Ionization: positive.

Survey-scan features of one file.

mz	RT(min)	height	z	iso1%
110.961	0.07	2.0e0	-	-
145.949	0.08	2.1e1	-	-
304.904	0.08	4.1e0	-	-
297.075	0.11	3.0e0	-	-
130.016	0.12	1.1e1	-	-
117.937	0.13	1.8e1	-	-
139.029	0.15	1.7e1	-	-
187.959	0.15	5.1e0	-	-
145.940	0.16	3.0e1	-	-
111.024	0.16	2.5e1	-	-
107.955	0.19	6.1e0	-	-
142.981	0.19	1.2e1	-	-
129.036	0.19	1.1e1	-	-
112.967	0.19	4.1e0	-	-
115.018	0.19	2.0e0	-	-
179.083	0.20	7.7e0	-	-
424.790	0.20	2.0e0	-	-
143.962	0.22	2.9e1	-	-
275.867	0.23	4.1e0	-	-
114.968	0.24	1.1e1	-	-
186.952	0.25	4.2e1	-	-
113.967	0.25	4.2e1	-	-
118.947	0.25	7.9e0	-	-
171.989	0.25	7.1e0	-	-
128.959	0.26	2.1e1	-	-
193.920	0.26	1.1e1	-	-
107.086	0.26	2.0e0	-	-
155.075	0.28	2.0e0	-	-
135.937	0.29	8.1e0	-	-
101.089	0.29	3.0e0	-	-
100.509	0.30	4.1e0	-	-
130.969	0.31	7.3e1	-	-
159.969	0.32	1.6e1	-	-
140.994	0.33	8.2e0	-	-
101.047	0.35	7.1e0	-	-
145.928	0.36	1.6e1	-	-
208.943	0.36	7.1e0	-	-
136.952	0.36	2.0e0	-	-
147.938	0.37	4.1e0	-	-
142.960	0.38	1.9e1	-	-
117.937	0.38	1.8e1	-	-
143.958	0.40	3.3e1	-	-
182.988	0.41	2.5e1	-	-
146.962	0.41	4.1e0	-	-
290.878	0.42	2.0e0	-	-
102.088	0.43	7.2e0	-	-
119.049	0.43	7.1e0	-	-
118.944	0.44	1.2e1	-	-
147.047	0.45	5.1e0	-	-
249.051	0.46	3.0e0	-	-
391.275	0.47	5.1e0	-	-
101.096	0.47	2.0e0	-	-
182.978	0.48	2.2e1	-	-
112.957	0.48	9.1e0	-	-
140.993	0.48	6.6e0	-	-
238.926	0.48	3.0e0	-	-
137.973	0.51	5.1e0	-	-
143.961	0.52	3.5e1	-	-
105.967	0.52	5.1e0	-	-
114.969	0.52	9.1e0	-	-
171.990	0.52	6.1e0	-	-
153.935	0.54	4.1e0	-	-
193.916	0.56	1.4e1	-	-
165.058	0.56	3.0e0	-	-
145.930	0.57	1.9e1	-	-
111.032	0.57	1.7e1	-	-
129.040	0.58	1.3e1	-	-
118.933	0.58	7.1e0	-	-
101.042	0.60	1.2e1	-	-
139.985	0.60	1.0e1	-	-
128.954	0.61	2.0e1	-	-
298.107	0.61	4.1e0	-	-
186.962	0.63	5.1e1	-	-
156.960	0.63	1.1e1	-	-
191.924	0.63	3.0e0	-	-
128.945	0.63	1.5e1	-	-
130.971	0.65	5.3e1	-	-
146.167	0.68	7.0e1	-	-
496.892	0.70	5.5e1	-	-
105.005	0.70	4.5e1	-	-
410.923	0.71	8.5e1	-	-
256.933	0.71	8.4e1	-	-
112.972	0.71	8.2e1	-	-
129.037	0.71	7.4e1	-	-
226.988	0.71	6.1e1	-	-
498.909	0.71	4.5e1	-	-
267.931	0.71	2.8e1	-	-
130.040	0.71	1.6e1	-	-
715.801	0.71	1.6e1	-	-
156.021	0.72	6.0e1	-	-
582.897	0.72	2.4e1	-	-
947.587	0.79	9.0e1	-	-
120.069	0.86	7.8e1	-	-
247.046	0.95	9.2e1	-	-
133.059	0.95	8.5e1	-	-
271.074	0.95	3.6e1	-	-
134.051	0.96	5.2e1	-	-
1203.199	0.96	2.5e1	-	-
797.119	0.98	7.7e1	-	-
277.943	0.98	2.6e1	-	-
518.998	0.99	4.2e1	-	-
157.013	1.00	8.5e1	-	-
843.149	1.00	7.4e1	-	-
141.959	1.00	1.9e1	-	-
133.064	1.02	5.7e1	-	-
199.024	1.02	1.7e1	-	-
116.068	1.05	1.9e1	-	-
127.040	1.06	3.8e1	-	-
175.126	1.07	1.4e1	-	-
177.041	1.09	5.4e1	-	-
134.046	1.09	2.3e1	-	-
379.951	1.09	9.1e0	-	-
359.924	1.10	1.8e1	-	-
463.027	1.10	1.4e1	-	-
130.962	1.10	1.1e1	-	-
247.038	1.11	5.4e1	-	-
101.022	1.12	1.9e1	-	-
102.055	1.12	1.6e1	-	-
169.039	1.13	1.3e1	-	-
147.080	1.14	5.6e1	-	-
391.964	1.14	1.5e1	-	-
319.955	1.14	1.0e1	-	-
104.105	1.15	2.1e1	-	-
113.959	1.17	1.1e1	-	-
169.014	1.18	3.8e1	-	-
130.965	1.18	1.2e1	-	-
111.031	1.18	1.4e1	-	-
462.946	1.18	1.2e1	-	-
410.013	1.20	1.9e1	-	-
258.119	1.20	1.6e1	-	-
314.973	1.20	1.0e1	-	-
271.952	1.21	1.2e1	-	-
145.048	1.21	9.1e0	-	-
143.984	1.22	7.1e0	-	-
148.065	1.23	5.5e1	-	-
270.975	1.23	2.6e1	-	-
116.071	1.23	1.1e1	-	-
247.040	1.23	4.1e1	-	-
102.051	1.23	7.1e0	-	-
141.965	1.25	4.8e1	-	-
202.954	1.28	1.4e1	-	-
147.075	1.29	2.4e1	-	-
130.970	1.29	2.4e1	-	-
104.114	1.29	1.2e1	-	-
158.958	1.33	3.1e1	-	-
148.053	1.33	2.9e1	-	-
133.055	1.33	2.1e1	-	-
383.087	1.34	1.9e1	-	-
595.039	1.34	9.1e0	-	-
158.965	1.35	5.5e1	-	-
233.075	1.35	7.1e0	-	-
189.037	1.37	9.1e0	-	-
111.047	1.39	1.4e1	-	-
113.968	1.40	1.6e1	-	-
314.989	1.40	8.1e0	-	-
310.085	1.41	7.0e1	-	-
277.045	1.41	2.0e1	-	-
147.029	1.42	1.4e1	-	-
425.993	1.42	1.1e1	-	-
143.974	1.44	1.0e1	-	-
436.954	1.45	5.1e0	-	-
147.072	1.45	2.5e1	-	-
615.225	1.45	9.0e0	-	-
421.013	1.46	1.0e1	-	-
347.954	1.47	1.1e1	-	-
381.073	1.50	4.5e1	-	-
158.962	1.51	3.7e1	-	-
113.022	1.51	4.4e1	-	-
111.010	1.52	4.5e1	-	-
113.025	1.52	4.1e1	-	-
462.959	1.52	1.8e1	-	-
143.035	1.53	3.5e1	-	-
141.012	1.53	2.5e1	-	-
125.026	1.54	3.0e1	-	-
683.898	1.55	1.9e1	-	-
157.017	1.56	7.7e1	-	-
175.026	1.56	5.0e1	-	-
589.038	1.56	2.1e1	-	-
147.030	1.56	4.6e1	-	-
111.008	1.57	3.6e1	-	-
189.024	1.59	4.5e0	-	-
231.965	1.62	5.1e0	-	-
158.967	1.64	6.1e1	-	-
143.025	1.64	4.6e0	-	-
277.013	1.65	5.7e0	-	-
257.942	1.66	5.1e0	-	-
111.035	1.67	1.6e1	-	-
148.061	1.67	1.6e1	-	-
211.967	1.67	1.6e1	-	-
175.030	1.67	1.1e1	-	-
139.955	1.67	9.1e0	-	-
114.970	1.68	1.9e1	-	-
673.225	1.68	6.1e0	-	-
289.996	1.69	7.9e0	-	-
314.960	1.69	6.1e0	-	-
111.030	1.70	2.0e1	-	-
141.023	1.70	8.6e0	-	-
346.120	1.71	9.1e0	-	-
117.936	1.72	6.1e0	-	-
118.938	1.72	6.1e0	-	-
131.049	1.72	5.0e0	-	-
141.961	1.73	9.1e1	-	-
215.016	1.73	1.9e1	-	-
273.946	1.73	4.1e0	-	-
139.010	1.73	2.9e1	-	-
157.013	1.73	2.1e1	-	-
128.963	1.76	2.3e1	-	-
512.116	1.76	6.1e0	-	-
182.085	1.78	9.0e1	-	-
147.058	1.78	1.4e1	-	-
111.025	1.78	2.5e1	-	-
277.039	1.78	1.8e1	-	-
110.019	1.79	6.1e0	-	-
263.947	1.79	5.1e0	-	-
130.050	1.80	4.6e1	-	-
148.061	1.80	1.7e1	-	-
349.030	1.80	1.2e1	-	-
383.062	1.81	6.1e0	-	-
261.090	1.82	4.6e1	-	-
115.979	1.82	4.1e0	-	-
113.961	1.83	2.8e1	-	-
298.998	1.83	8.0e0	-	-
263.947	1.83	5.1e0	-	-
130.971	1.84	4.8e1	-	-
102.011	1.85	6.4e0	-	-
113.964	1.87	3.2e1	-	-
346.030	1.87	6.1e0	-	-
319.982	1.88	1.9e1	-	-
130.047	1.88	1.1e1	-	-
172.959	1.89	7.1e0	-	-
381.115	1.90	6.9e0	-	-
113.028	1.92	6.4e0	-	-
169.002	1.94	1.8e1	-	-
114.975	1.95	1.2e1	-	-
182.987	1.95	1.2e1	-	-
133.108	1.97	6.4e1	-	-
121.071	1.99	2.0e1	-	-
141.959	2.00	7.0e1	-	-
145.935	2.00	8.1e0	-	-
127.032	2.00	3.0e0	-	-
130.038	2.01	4.1e0	-	-
671.204	2.02	1.2e1	-	-
221.062	2.04	9.1e0	-	-
130.968	2.06	4.3e1	-	-
154.962	2.06	1.0e1	-	-
114.973	2.07	1.8e1	-	-
115.971	2.07	7.1e0	-	-
182.987	2.09	2.1e1	-	-
141.962	2.10	7.5e1	-	-
139.014	2.10	1.2e1	-	-
159.983	2.11	7.2e0	-	-
113.966	2.11	3.5e1	-	-
154.998	2.16	1.3e1	-	-
130.970	2.17	5.3e1	-	-
158.001	2.17	2.0e1	-	-
186.959	2.18	3.3e1	-	-
569.145	2.19	3.5e1	-	-
101.045	2.19	1.6e1	-	-
208.953	2.21	5.1e0	-	-
166.084	2.22	1.3e1	-	-
187.053	2.22	9.1e0	-	-
115.960	2.22	5.1e0	-	-
349.078	2.23	4.1e0	-	-
143.957	2.26	1.5e1	-	-
160.078	2.27	6.5e1	-	-
128.947	2.28	1.7e1	-	-
145.938	2.28	8.1e0	-	-
113.965	2.29	3.9e1	-	-
111.026	2.29	2.9e1	-	-
403.057	2.30	1.2e1	-	-
130.004	2.30	1.0e1	-	-
132.105	2.31	1.0e1	-	-
141.051	2.32	1.6e1	-	-
139.979	2.33	1.0e1	-	-
137.062	2.33	7.1e0	-	-
128.953	2.34	2.8e1	-	-
166.076	2.37	1.4e1	-	-
391.279	2.38	4.1e0	-	-
130.968	2.38	5.4e1	-	-
129.961	2.38	4.1e0	-	-
113.967	2.39	3.3e1	-	-
114.965	2.39	1.3e1	-	-
459.203	2.40	1.3e1	-	-
186.959	2.41	3.1e1	-	-
130.004	2.42	8.1e0	-	-
129.043	2.43	1.1e1	-	-
111.022	2.44	3.2e1	-	-
139.959	2.44	4.1e0	-	-
187.065	2.45	3.6e1	-	-
149.968	2.49	7.2e0	-	-
117.934	2.50	5.1e0	-	-
159.959	2.51	1.1e1	-	-
111.976	2.52	9.0e0	-	-
111.031	2.53	3.0e1	-	-
103.052	2.55	1.2e1	-	-
110.019	2.59	1.9e1	-	-
115.966	2.59	4.1e0	-	-
141.962	2.60	5.7e1	-	-
436.152	2.60	1.8e1	-	-
149.955	2.60	9.8e0	-	-
117.936	2.60	9.1e0	-	-
102.090	2.60	6.1e0	-	-
119.060	2.62	8.1e0	-	-
139.020	2.63	1.4e1	-	-
143.962	2.63	1.1e1	-	-
156.962	2.63	1.1e1	-	-
384.113	2.64	7.3e1	-	-
412.031	2.65	1.2e1	-	-
114.969	2.66	1.3e1	-	-
424.212	2.66	9.1e0	-	-
186.955	2.67	3.7e1	-	-
102.021	2.67	1.4e1	-	-
130.970	2.68	6.0e1	-	-
226.968	2.70	4.1e0	-	-
113.964	2.71	3.5e1	-	-
128.952	2.72	3.5e1	-	-
100.504	2.72	6.1e0	-	-
126.968	2.76	4.1e0	-	-
101.056	2.77	8.1e0	-	-
111.983	2.77	1.0e1	-	-
107.079	2.77	3.0e0	-	-
149.958	2.78	1.0e1	-	-
130.967	2.79	6.9e1	-	-
139.985	2.81	5.1e0	-	-
159.959	2.82	1.1e1	-	-
113.025	2.83	5.1e0	-	-
129.038	2.87	9.1e0	-	-
111.023	2.89	6.0e1	-	-
186.959	2.89	4.3e1	-	-
157.998	2.90	2.0e1	-	-
101.052	2.91	1.1e1	-	-
114.969	2.91	1.0e1	-	-
157.038	2.93	1.4e1	-	-
143.965	2.96	1.5e1	-	-
130.969	2.97	7.0e1	-	-
140.985	2.99	8.2e0	-	-
158.005	3.00	3.2e1	-	-
110.021	3.00	1.5e1	-	-
112.015	3.00	1.4e1	-	-
102.092	3.01	8.1e0	-	-
143.954	3.03	6.1e0	-	-
111.019	3.04	3.8e1	-	-
102.017	3.04	8.4e0	-	-
142.961	3.04	6.0e0	-	-
119.055	3.04	1.1e1	-	-
141.963	3.08	6.5e1	-	-
143.984	3.08	6.7e0	-	-
154.983	3.10	1.9e1	-	-
202.960	3.10	1.1e1	-	-
101.044	3.10	9.1e0	-	-
143.037	3.11	9.1e0	-	-
100.009	3.11	4.1e0	-	-
130.012	3.14	1.0e1	-	-
137.073	3.14	4.1e0	-	-
154.969	3.15	9.1e0	-	-
102.011	3.16	9.1e0	-	-
275.894	3.16	7.1e0	-	-
130.965	3.17	6.4e1	-	-
119.050	3.18	4.1e0	-	-
110.006	3.21	7.3e0	-	-
112.965	3.21	6.1e0	-	-
165.068	3.21	6.1e0	-	-
182.981	3.23	1.6e1	-	-
141.959	3.24	5.0e1	-	-
143.955	3.25	1.2e1	-	-
210.918	3.26	1.1e1	-	-
112.028	3.26	7.8e0	-	-
112.970	3.26	5.1e0	-	-
142.983	3.27	6.1e0	-	-
154.989	3.28	1.6e1	-	-
171.991	3.30	1.2e1	-	-
130.970	3.32	7.1e1	-	-
101.043	3.32	9.7e0	-	-
149.974	3.33	6.1e0	-	-
283.174	3.34	3.1e1	-	-
186.953	3.36	3.4e1	-	-
208.949	3.36	9.9e0	-	-
154.965	3.36	9.1e0	-	-
110.027	3.36	8.6e0	-	-
147.046	3.36	6.1e0	-	-
112.020	3.38	2.2e1	-	-
156.975	3.40	1.6e1	-	-
601.186	3.42	8.1e0	-	-
111.522	3.45	6.1e0	-	-
182.980	3.48	2.2e1	-	-
171.990	3.49	1.2e1	-	-
611.155	3.51	6.9e1	-	-
143.956	3.51	9.1e0	-	-
100.503	3.52	1.0e1	-	-
114.990	3.52	1.0e1	-	-
210.923	3.52	8.1e0	-	-
101.033	3.53	1.0e1	-	-
114.996	3.53	6.4e0	-	-
412.074	3.55	5.1e0	-	-
110.021	3.57	1.7e1	-	-
112.012	3.57	1.5e1	-	-
139.033	3.58	1.4e1	-	-
145.934	3.58	6.1e0	-	-
607.590	3.61	7.6e1	-	-
1184.261	3.61	3.7e1	-	-
